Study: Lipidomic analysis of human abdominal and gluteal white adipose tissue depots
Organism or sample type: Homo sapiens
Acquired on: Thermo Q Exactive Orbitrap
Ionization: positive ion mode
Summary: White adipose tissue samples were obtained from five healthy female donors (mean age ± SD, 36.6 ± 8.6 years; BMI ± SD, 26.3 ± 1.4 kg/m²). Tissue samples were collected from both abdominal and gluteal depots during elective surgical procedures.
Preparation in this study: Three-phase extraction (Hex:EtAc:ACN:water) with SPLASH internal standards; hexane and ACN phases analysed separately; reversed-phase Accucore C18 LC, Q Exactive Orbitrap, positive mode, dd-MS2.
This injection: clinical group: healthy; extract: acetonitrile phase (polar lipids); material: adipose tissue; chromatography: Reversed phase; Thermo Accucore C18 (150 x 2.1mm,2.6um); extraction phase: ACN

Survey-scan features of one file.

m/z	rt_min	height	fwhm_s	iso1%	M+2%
401.2183	32.38	1.3e5	561	-	-
619.3529	32.38	1.0e5	48	-	-
453.3988	32.38	8.7e4	667	-	-
263.1646	32.38	8.6e4	32	-	-
352.2466	32.38	7.5e4	16	-	-
283.1530	32.38	7.2e4	19	-	-
422.8825	32.43	5.7e5	281	-	-
573.8513	32.47	2.4e5	1000	-	-
325.2927	32.47	1.7e5	19	-	-
303.1583	32.47	8.5e4	279	-	-
311.9296	32.52	1.9e5	308	-	-
709.8262	32.52	1.7e5	268	-	-
777.8137	32.52	1.6e5	202	-	-
913.7877	32.52	1.0e5	157	-	-
981.7751	32.52	9.1e4	27	-	-
583.8802	32.56	5.4e5	114	-	-
259.1329	32.56	5.3e5	50	-	-
558.8580	32.56	3.8e5	250	-	-
332.3317	32.56	3.4e5	622	-	-
349.0607	32.56	2.9e5	648	-	-
340.3580	32.56	2.1e5	680	-	-
830.8089	32.56	1.9e5	56	-	-
342.3737	32.56	1.7e5	523	-	-
311.2575	32.56	1.5e5	1022	-	-
845.8007	32.56	1.5e5	210	-	-
267.1583	32.56	9.2e4	760	-	-
515.8927	32.60	6.5e5	141	-	-
423.1997	32.60	6.4e5	260	23	-
828.8109	32.60	6.2e5	112	-	-
651.8678	32.60	5.4e5	19	-	-
964.7851	32.60	5.3e5	13	-	-
896.7976	32.60	5.3e5	16	-	-
365.1059	32.60	4.5e5	16	-	-
299.1107	32.60	4.5e5	340	-	-
379.9172	32.60	4.5e5	236	-	-
799.8311	32.60	4.2e5	11	-	-
833.8253	32.60	4.2e5	8	-	-
719.8548	32.60	4.0e5	19	-	-
787.8423	32.60	3.9e5	13	-	-
474.9409	32.60	3.8e5	13	-	-
